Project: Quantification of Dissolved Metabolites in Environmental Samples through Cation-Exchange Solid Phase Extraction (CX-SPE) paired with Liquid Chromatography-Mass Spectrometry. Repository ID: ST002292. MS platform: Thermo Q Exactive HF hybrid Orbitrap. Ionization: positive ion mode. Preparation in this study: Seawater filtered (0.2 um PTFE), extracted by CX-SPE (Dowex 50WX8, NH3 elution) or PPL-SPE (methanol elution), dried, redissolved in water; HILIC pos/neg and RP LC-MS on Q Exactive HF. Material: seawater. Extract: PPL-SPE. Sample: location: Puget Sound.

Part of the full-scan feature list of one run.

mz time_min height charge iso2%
91.055 0.04 1.4e6 - -
105.045 0.04 4.7e5 - -
83.086 0.04 4.4e5 - -
149.045 0.04 2.5e5 - -
136.022 0.04 1.7e5 - -
159.011 0.04 1.7e5 - -
158.027 0.05 1.3e7 1 5
141.000 0.05 3.7e6 1 4
77.039 0.05 1.6e6 1 -
170.027 0.05 2.0e5 - -
95.086 0.05 1.4e5 - -
98.072 0.08 1.3e7 - -
85.076 0.08 6.9e6 - -
60.045 0.08 6.1e6 1 -
83.061 0.08 5.5e6 - -
74.061 0.08 4.5e6 1 -
99.056 0.08 4.1e6 - -
101.071 0.08 3.9e6 - -
81.045 0.08 3.4e6 - -
110.071 0.08 2.0e6 - -
87.056 0.08 1.2e6 - -
75.056 0.08 1.1e6 - -
70.066 0.08 9.5e5 - -
69.045 0.08 6.9e5 - -
72.045 0.08 6.6e5 - -
163.098 0.08 6.6e5 - -
101.035 0.08 5.2e5 - -
115.050 0.08 4.7e5 - -
100.051 0.08 3.0e5 - -
90.055 0.08 2.2e5 - -
80.050 0.08 2.2e5 - -
89.035 0.08 1.6e5 - -
84.056 0.10 3.0e7 - -
124.087 0.10 2.2e7 - -
85.040 0.10 1.6e7 - -
123.079 0.10 9.0e6 - -
68.050 0.10 2.2e6 - -
231.116 0.10 2.1e6 1 6
120.056 0.10 1.5e6 - -
112.051 0.10 1.3e6 - -
100.040 0.10 9.3e5 - -
96.056 0.10 8.8e5 - -
125.071 0.10 7.2e5 - -
97.040 0.10 1.6e5 - -
74.097 0.12 4.7e7 1 -
111.092 0.12 1.8e7 - -
88.076 0.12 4.2e6 1 -
72.081 0.12 3.0e6 1 -
125.107 0.12 2.4e6 - -
99.092 0.12 2.4e6 1 -
113.108 0.12 1.6e6 - -
115.123 0.12 1.6e6 - -
102.128 0.12 1.5e6 - -
100.112 0.12 1.3e6 - -
73.077 0.12 1.3e6 - -
259.147 0.12 1.1e6 - -
114.092 0.12 6.9e5 - -
117.114 0.12 6.9e5 - -
112.076 0.12 5.6e5 - -
141.138 0.12 5.4e5 - -
153.090 0.12 4.3e5 - -
98.097 0.12 4.2e5 - -
158.165 0.12 4.1e5 - -
96.081 0.12 4.1e5 - -
134.118 0.12 4.0e5 - -
186.196 0.12 3.5e5 - -
101.108 0.12 3.3e5 - -
67.042 0.12 2.9e5 - -
130.086 0.12 2.7e5 - -
116.107 0.12 2.6e5 - -
156.150 0.12 2.5e5 - -
132.102 0.12 2.1e5 - -
157.133 0.12 1.8e5 - -
117.139 0.12 1.8e5 - -
66.034 0.12 1.7e5 - -
86.097 0.12 1.5e5 - -
154.134 0.12 1.5e5 - -
118.065 0.14 3.2e6 1 -
90.092 0.14 2.5e6 1 -
382.130 0.14 1.2e6 1 -
338.341 0.14 1.1e6 - -
428.275 0.14 5.9e5 1 5
61.040 0.14 3.3e5 - -
270.148 0.15 1.3e6 1 10
149.023 0.15 1.3e6 - -
177.054 0.15 4.5e5 1 -
223.096 0.15 3.5e5 1 -
60.058 0.15 3.0e5 - -
257.153 0.15 1.9e5 - -
310.045 0.15 1.8e5 - -
396.394 0.15 1.7e5 1 -
341.103 0.18 2.5e5 - -
309.041 0.20 4.5e6 - -
296.045 0.20 2.0e6 1 -
354.098 0.20 7.7e5 1 -
269.034 0.22 2.3e5 - -
92.037 0.25 2.7e6 - -
441.270 0.25 2.3e5 - -
62.982 0.28 1.7e5 - -
128.954 0.37 3.4e5 - -
91.030 0.38 3.3e5 - -
340.083 0.38 2.6e5 - -
93.041 0.38 1.8e5 - -
212.033 0.40 1.4e5 - -
128.954 0.53 2.8e5 - -
272.970 0.54 2.3e5 - -
400.244 0.54 1.6e5 - -
367.094 0.57 1.0e7 1 -
130.159 0.57 2.5e5 - -
250.051 0.57 2.3e5 1 -
236.073 0.57 1.4e5 - -
274.274 0.59 1.8e5 - -
128.954 0.81 2.1e5 - -
444.379 0.91 1.8e5 - -
214.099 1.16 1.8e5 1 -
445.165 1.19 3.5e5 1 8
411.989 1.19 1.6e5 - -
429.016 1.19 1.5e5 - -
473.265 1.49 2.6e5 1 -
255.159 1.49 1.7e5 - -
300.217 1.49 1.5e5 - -
268.169 1.51 2.5e5 - -
269.174 1.51 1.9e5 - -
253.122 1.54 1.3e5 - -
87.045 1.57 3.2e5 - -
185.153 1.59 2.6e5 - -
205.143 1.59 2.4e5 - -
296.170 1.59 2.2e5 - -
171.138 1.60 1.9e5 - -
195.138 1.60 1.9e5 - -
320.170 1.60 1.9e5 - -
181.122 1.62 2.7e5 - -
316.212 1.62 1.7e5 - -
244.154 1.62 1.5e5 - -
230.175 1.62 1.3e5 - -
167.107 1.64 4.5e5 1 -
245.186 1.64 4.1e5 - -
309.227 1.64 3.2e5 1 -
211.133 1.64 2.9e5 - -
185.117 1.64 2.9e5 - -
274.165 1.64 2.9e5 - -
123.081 1.64 2.8e5 - -
202.144 1.64 2.7e5 - -
274.201 1.64 2.6e5 - -
227.128 1.64 1.9e5 - -
229.143 1.64 1.9e5 - -
239.128 1.64 1.8e5 - -
228.196 1.64 1.8e5 - -
158.154 1.64 1.7e5 - -
258.170 1.64 1.6e5 - -
149.096 1.64 1.5e5 - -
279.170 1.64 1.5e5 - -
329.206 1.64 1.5e5 - -
316.175 1.64 1.5e5 - -
216.159 1.64 1.3e5 - -
119.086 1.64 1.3e5 - -
302.196 1.65 2.5e5 - -
109.065 1.65 2.4e5 - -
230.139 1.65 2.4e5 - -
193.122 1.65 2.1e5 - -
121.101 1.65 1.9e5 - -
107.086 1.65 1.8e5 - -
105.070 1.65 1.7e5 - -
213.111 1.65 1.6e5 - -
123.117 1.65 1.5e5 - -
344.207 1.65 1.4e5 - -
360.201 1.65 1.4e5 - -
272.149 1.65 1.4e5 - -
253.143 1.65 1.3e5 - -
153.091 1.67 4.4e5 - -
217.107 1.67 3.9e5 - -
113.060 1.67 3.9e5 - -
171.102 1.67 3.5e5 - -
188.128 1.67 3.3e5 - -
135.080 1.67 1.5e5 - -
169.122 1.67 1.4e5 - -
111.081 1.68 1.9e5 - -
115.076 1.68 1.7e5 - -
147.101 1.68 1.6e5 - -
195.102 1.68 1.4e5 - -
125.096 1.68 1.3e5 - -
97.065 1.70 2.9e5 - -
139.075 1.70 1.6e5 - -
244.191 1.70 1.3e5 - -
163.133 1.72 2.6e6 1 -
251.185 1.72 6.4e5 1 -
107.071 1.72 4.1e5 - -
180.159 1.72 3.2e5 - -
260.149 1.72 2.6e5 - -
288.180 1.72 2.4e5 - -
95.086 1.72 2.4e5 - -
315.191 1.72 2.0e5 - -
226.180 1.72 2.0e5 - -
157.086 1.72 2.0e5 - -
89.060 1.72 1.9e5 - -
290.196 1.72 1.9e5 - -
300.180 1.72 1.7e5 - -
174.112 1.72 1.6e5 - -
223.133 1.72 1.4e5 - -
169.086 1.73 2.5e5 - -
